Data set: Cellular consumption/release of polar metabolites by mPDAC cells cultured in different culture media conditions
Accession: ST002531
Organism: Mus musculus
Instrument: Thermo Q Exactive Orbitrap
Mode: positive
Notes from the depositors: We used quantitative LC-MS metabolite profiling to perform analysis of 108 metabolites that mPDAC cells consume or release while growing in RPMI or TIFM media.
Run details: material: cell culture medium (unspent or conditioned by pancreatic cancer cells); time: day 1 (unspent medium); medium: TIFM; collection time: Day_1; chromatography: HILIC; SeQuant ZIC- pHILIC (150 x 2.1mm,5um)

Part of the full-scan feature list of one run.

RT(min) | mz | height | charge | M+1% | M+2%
10.37 | 98.984 | 1.1e6 | - | - | -
10.37 | 301.128 | 1.0e6 | - | - | -
10.39 | 184.074 | 1.1e9 | 1 | 5 | 1
10.39 | 262.051 | 2.1e7 | 1 | 4 | 6
10.39 | 185.071 | 3.2e6 | - | - | -
10.39 | 213.099 | 2.6e6 | - | - | -
10.39 | 125.000 | 1.6e6 | - | - | -
10.39 | 214.092 | 1.5e6 | - | - | -
10.39 | 159.493 | 1.0e6 | - | - | -
10.41 | 118.061 | 2.1e7 | 1 | 3 | -
10.41 | 206.056 | 2.8e6 | - | - | -
10.41 | 194.085 | 1.5e6 | - | - | -
10.41 | 148.054 | 1.5e6 | - | - | -
10.41 | 153.071 | 1.0e6 | - | - | -
10.43 | 184.050 | 2.6e6 | - | - | -
10.43 | 359.170 | 1.9e6 | 1 | 28 | -
10.43 | 184.092 | 1.4e6 | - | - | -
10.43 | 184.105 | 1.2e6 | - | - | -
10.43 | 184.090 | 1.2e6 | - | - | -
10.43 | 88.058 | 1.1e6 | - | - | -
10.45 | 148.061 | 2.3e8 | 1 | 5 | 1
10.45 | 153.078 | 1.5e8 | - | - | -
10.45 | 152.074 | 4.8e6 | - | - | -
10.45 | 102.055 | 1.7e6 | - | - | -
10.47 | 177.101 | 1.4e6 | - | - | -
10.49 | 176.103 | 1.4e8 | 1 | 6 | 1
10.49 | 271.142 | 3.1e6 | - | - | -
10.49 | 148.055 | 1.5e6 | - | - | -
10.49 | 155.082 | 1.3e6 | - | - | -
10.49 | 148.066 | 1.3e6 | - | - | -
10.51 | 182.124 | 3.6e7 | - | - | -
10.51 | 84.045 | 2.0e6 | - | - | -
10.51 | 181.120 | 1.3e6 | - | - | -
10.53 | 159.077 | 2.8e7 | 1 | 6 | -
10.53 | 104.107 | 1.0e7 | - | - | -
10.53 | 165.097 | 7.2e6 | 1 | 5 | -
10.53 | 198.085 | 2.6e6 | - | - | -
10.53 | 176.096 | 1.2e6 | - | - | -
10.55 | 200.103 | 1.4e6 | - | - | -
10.57 | 104.107 | 5.3e7 | - | - | -
10.59 | 162.077 | 9.6e6 | 1 | 6 | -
10.59 | 114.067 | 6.6e6 | - | - | -
10.59 | 83.061 | 1.7e6 | - | - | -
10.61 | 168.097 | 3.4e6 | - | - | -
10.61 | 144.066 | 1.0e6 | - | - | -
10.65 | 138.059 | 3.8e7 | - | - | -
10.65 | 134.045 | 2.5e7 | 1 | 4 | 1
10.65 | 281.138 | 1.1e6 | - | - | -
10.65 | 363.167 | 1.1e6 | - | - | -
10.69 | 104.107 | 4.2e8 | - | - | -
10.74 | 104.071 | 8.9e6 | - | - | -
10.76 | 104.103 | 3.0e6 | - | - | -
10.78 | 212.044 | 9.8e6 | 1 | 5 | 1
10.78 | 104.118 | 2.1e6 | - | - | -
10.78 | 104.114 | 1.3e6 | - | - | -
10.80 | 276.120 | 3.0e6 | 1 | 12 | -
10.80 | 104.096 | 2.1e6 | - | - | -
10.82 | 105.111 | 4.6e7 | - | - | -
10.82 | 104.111 | 6.7e6 | - | - | -
10.84 | 113.164 | 4.4e7 | 1 | 4 | -
10.84 | 205.082 | 2.1e6 | 1 | 12 | -
10.86 | 104.107 | 8.0e8 | 1 | 0 | -
10.88 | 182.085 | 1.2e6 | - | - | -
10.90 | 114.067 | 1.1e7 | 1 | 4 | 2
10.90 | 104.098 | 2.3e6 | - | - | -
10.90 | 227.126 | 1.3e6 | - | - | -
10.90 | 104.120 | 1.1e6 | - | - | -
11.00 | 104.111 | 3.6e6 | - | - | -
11.00 | 88.076 | 1.9e6 | - | - | -
11.04 | 104.071 | 1.0e7 | - | - | -
11.06 | 241.032 | 2.6e6 | 1 | 8 | 10
11.08 | 144.048 | 2.7e6 | 1 | 6 | -
11.08 | 122.071 | 2.4e6 | 1 | 8 | -
11.08 | 249.046 | 1.8e6 | - | - | -
11.10 | 265.113 | 4.2e7 | 1 | 12 | 4
11.16 | 142.027 | 1.4e7 | 1 | 2 | 1
11.18 | 88.076 | 1.5e6 | - | - | -
11.24 | 338.343 | 1.4e6 | - | - | -
11.36 | 230.099 | 1.0e6 | - | - | -
11.72 | 104.107 | 5.8e6 | - | - | -
11.78 | 104.071 | 6.9e6 | - | - | -
11.90 | 83.061 | 1.0e6 | - | - | -
11.94 | 427.096 | 7.5e6 | 1 | 15 | 8
11.94 | 278.064 | 1.5e6 | 1 | 6 | 3
12.02 | 104.107 | 3.4e6 | - | - | -
12.07 | 104.071 | 7.8e6 | - | - | -
12.07 | 227.126 | 1.3e6 | - | - | -
12.25 | 104.071 | 8.6e6 | - | - | -
12.25 | 156.077 | 3.6e6 | - | - | -
12.43 | 164.129 | 1.3e6 | 1 | 7 | -
12.45 | 613.160 | 5.2e6 | 1 | 25 | 9
12.45 | 633.227 | 1.2e6 | 1 | 4 | 9
12.49 | 132.077 | 3.0e6 | - | - | -
12.77 | 210.062 | 1.7e6 | 1 | 6 | 3
12.81 | 215.017 | 9.3e6 | 1 | 6 | 1
12.81 | 256.044 | 1.1e6 | 1 | 10 | -
12.93 | 121.088 | 1.9e6 | - | - | -
13.01 | 116.071 | 1.1e7 | 1 | 5 | -
13.01 | 269.163 | 5.1e6 | 1 | 10 | -
13.01 | 121.088 | 2.3e6 | - | - | -
13.03 | 133.098 | 1.1e8 | 1 | 6 | -
13.03 | 138.114 | 2.6e7 | - | - | -
13.03 | 115.087 | 4.5e6 | 1 | 5 | -
13.03 | 104.107 | 2.1e6 | - | - | -
13.09 | 104.107 | 1.9e6 | - | - | -
13.19 | 104.107 | 1.7e6 | - | - | -
13.57 | 105.043 | 1.0e6 | - | - | -
13.75 | 132.077 | 1.8e6 | - | - | -
13.80 | 104.071 | 7.3e6 | - | - | -
13.80 | 88.076 | 1.5e6 | - | - | -
13.92 | 104.071 | 5.8e6 | - | - | -
14.02 | 147.113 | 3.6e7 | - | - | -
14.02 | 130.087 | 1.5e7 | - | - | -
14.06 | 132.077 | 1.6e6 | - | - | -
14.08 | 147.113 | 4.0e7 | 1 | 6 | -
14.08 | 130.087 | 1.7e7 | 1 | 5 | -
14.08 | 136.107 | 1.7e6 | - | - | -
14.10 | 153.133 | 7.9e6 | - | - | -
14.30 | 104.071 | 5.8e6 | - | - | -
14.44 | 181.130 | 1.1e6 | - | - | -
14.58 | 172.134 | 1.3e6 | - | - | -
14.66 | 181.140 | 3.0e8 | - | - | -
14.66 | 175.120 | 5.7e6 | 1 | 6 | -
14.66 | 164.113 | 1.8e6 | - | - | -
14.66 | 135.115 | 1.4e6 | - | - | -
14.68 | 180.136 | 1.3e7 | - | - | -
14.68 | 182.137 | 4.1e6 | - | - | -
14.68 | 183.144 | 1.3e6 | - | - | -
14.70 | 181.148 | 2.7e6 | - | - | -
14.76 | 181.132 | 2.3e6 | - | - | -
15.04 | 104.071 | 5.1e6 | - | - | -
15.26 | 104.071 | 5.9e6 | - | - | -
15.73 | 88.076 | 1.3e6 | - | - | -
15.75 | 104.071 | 5.9e6 | - | - | -
